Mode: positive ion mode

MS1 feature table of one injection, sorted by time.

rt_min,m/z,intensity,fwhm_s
3.01,155.001,1.8e1,4
3.03,298.100,6.0e1,3
3.03,158.963,5.5e1,20
3.05,213.162,1.4e1,3
3.06,206.047,3.3e1,3
3.06,757.205,1.4e1,7
3.09,434.165,4.5e1,5
3.09,232.172,1.4e1,3
3.11,116.073,1.8e1,6
3.14,102.094,2.2e1,6
3.15,111.022,2.3e1,3
3.15,113.966,5.3e1,55
3.15,158.008,1.3e1,6
3.19,159.097,3.3e1,4
3.19,574.238,3.0e1,3
3.20,146.064,5.2e1,3
3.21,354.094,1.4e1,2
3.22,406.139,6.5e1,3
3.22,443.029,3.0e1,2
3.23,267.137,5.3e1,3
3.23,158.084,3.4e1,2
3.23,308.175,3.2e1,4
3.24,237.125,6.4e1,3
3.24,177.054,1.4e1,4
3.26,563.252,2.8e1,3
3.26,186.958,2.1e1,3
3.26,128.953,2.5e1,12
3.27,743.213,2.2e1,4
3.29,111.020,2.0e1,4
3.30,360.230,2.5e1,4
3.31,295.122,3.4e1,2
3.32,419.121,4.4e1,4
3.32,195.070,2.1e1,3
3.33,130.970,3.0e1,14
3.34,265.158,4.3e1,3
3.35,263.143,4.5e1,3
3.35,459.207,1.3e1,4
3.35,727.207,1.1e1,4
3.36,102.092,2.3e1,15
3.37,316.192,1.4e1,3
3.38,190.053,4.9e1,3
3.38,743.199,2.1e1,4
3.38,571.270,1.9e1,4
3.38,111.017,1.7e1,6
3.39,599.166,6.3e1,2
3.39,551.922,6.0e1,3
3.39,389.248,3.0e1,3
3.40,743.213,1.9e1,5
3.40,182.990,1.2e1,5
3.42,449.169,4.7e1,3
3.43,147.046,7.1e1,5
3.43,158.964,5.4e1,33
3.46,111.021,2.4e1,7
3.48,583.173,2.7e1,5
3.48,158.004,2.3e1,4
3.48,102.091,1.6e1,7
3.49,128.955,2.6e1,5
3.49,155.004,2.5e1,8
3.49,100.509,1.2e1,6
3.50,583.154,3.7e1,5
3.50,374.231,3.2e1,2
3.51,158.007,1.8e1,7
3.52,433.232,5.8e1,3
3.52,130.970,2.9e1,9
3.52,556.263,1.3e1,4
3.53,113.964,4.9e1,6
3.54,117.092,4.6e1,3
3.55,744.211,3.0e1,4
3.55,279.144,2.7e1,3
3.55,236.096,2.2e1,4
3.57,141.960,6.5e1,7
3.59,584.843,5.1e1,2
3.59,597.142,4.8e1,6
3.59,1184.273,1.7e1,3
3.59,460.265,1.6e1,4
3.60,681.075,4.7e1,3
3.60,603.135,4.1e1,3
3.60,1185.239,1.5e1,3
3.61,680.074,3.7e1,4
3.61,338.551,2.0e1,3
3.61,611.120,1.4e1,2
3.62,438.191,4.9e1,5
3.62,584.495,3.2e1,4
3.64,727.210,5.1e1,4
3.66,444.213,5.0e1,3
3.66,178.063,1.6e1,5
3.66,115.970,1.5e1,4
3.67,580.159,2.0e1,3
3.68,102.092,2.1e1,10
3.68,479.085,2.0e1,5
3.69,280.081,3.2e1,3
3.69,359.234,2.2e1,3
3.69,366.293,1.2e1,2
3.70,655.185,2.8e1,4
3.70,263.142,2.7e1,3
3.70,773.212,6.5e1,3
3.70,255.124,3.6e1,3
3.71,437.201,7.1e1,3
3.71,186.963,1.6e1,8
3.73,420.248,2.2e1,3
3.73,732.881,1.3e1,3
3.73,201.014,1.2e1,6
3.74,128.954,2.5e1,14
3.74,111.020,2.3e1,22
3.74,748.325,1.5e1,3
3.75,201.008,1.2e1,4
3.75,637.131,1.2e1,2
3.75,158.962,5.3e1,8
3.75,667.856,3.8e1,6
3.75,155.002,2.5e1,12
3.75,158.004,2.1e1,8
3.75,185.991,1.2e1,7
3.76,100.507,1.5e1,5
3.77,743.199,5.5e1,4
3.77,433.118,2.4e1,4
3.79,319.043,1.2e1,4
3.80,1215.213,6.7e1,3
3.80,1741.438,5.9e1,3
3.80,607.607,5.2e1,4
3.80,681.082,4.9e1,5
3.81,680.072,4.2e1,6
3.81,924.627,2.3e1,3
3.81,341.147,1.9e1,4
3.81,619.104,1.7e1,4
3.81,724.074,1.7e1,4
3.81,597.153,6.3e1,3
3.81,195.065,1.3e1,3
3.82,407.174,3.1e1,11
3.82,207.066,2.4e1,4
3.84,130.971,2.8e1,11
3.84,318.041,2.1e1,4
3.85,1214.204,6.9e1,3
3.85,408.176,6.7e1,4
3.85,1794.367,2.4e1,5
3.85,603.329,1.4e1,2
3.86,422.157,5.2e1,4
3.86,597.144,4.6e1,4
3.86,1743.451,3.4e1,3
3.86,583.989,3.4e1,3
3.87,1199.218,4.9e1,3
3.87,619.094,2.7e1,4
3.87,1763.361,1.9e1,2
3.87,102.091,1.8e1,4
3.88,593.122,2.7e1,3
3.88,549.159,2.4e1,3
3.88,349.145,1.5e1,5
3.91,1175.296,5.3e1,5
3.91,1785.480,4.1e1,2
3.91,758.201,2.3e1,3
3.92,627.155,5.5e1,4
3.92,385.127,3.1e1,4
3.92,1243.308,2.6e1,3
3.92,669.083,1.3e1,4
3.92,649.122,2.3e1,4
3.93,633.142,6.8e1,3
3.93,754.067,1.8e1,4
3.93,628.175,1.7e1,4
3.94,333.039,2.6e1,6
3.95,545.041,2.6e1,4
3.96,640.279,6.4e1,4
3.96,339.108,2.6e1,3
3.97,727.215,5.7e1,5
3.97,177.063,2.5e1,3
3.97,141.962,6.6e1,8
3.97,759.212,1.5e1,4
3.98,334.150,3.5e1,2
3.99,580.139,1.2e1,5
4.00,113.966,4.8e1,7
4.00,128.954,2.9e1,8
4.00,111.021,2.5e1,20
4.00,102.093,2.3e1,8
4.00,378.173,2.2e1,3
4.00,765.363,1.3e1,3
4.01,112.014,1.4e1,4
4.03,272.119,7.1e1,3
4.03,173.134,2.8e1,3
4.03,127.078,6.0e1,3
4.03,158.963,4.3e1,10
4.03,155.076,3.6e1,2
4.04,618.055,3.6e1,4
4.04,433.123,1.6e1,4
4.05,567.355,4.3e1,3
4.05,417.242,1.5e1,4
4.06,597.174,1.6e1,4
4.08,293.077,3.0e1,3
4.08,304.168,5.3e1,2
4.08,643.163,1.4e1,4
4.09,613.148,3.7e1,4
4.10,840.092,4.5e1,2
4.11,503.031,3.1e1,2
4.11,155.001,1.6e1,5
4.12,151.041,4.7e1,2
4.12,481.103,4.4e1,4
4.12,130.969,2.8e1,17
4.13,1067.176,2.7e1,4
4.14,691.319,4.7e1,3
4.14,956.128,2.1e1,4
4.14,102.095,1.9e1,4
4.15,1748.370,2.8e1,3
4.15,593.621,1.8e1,4
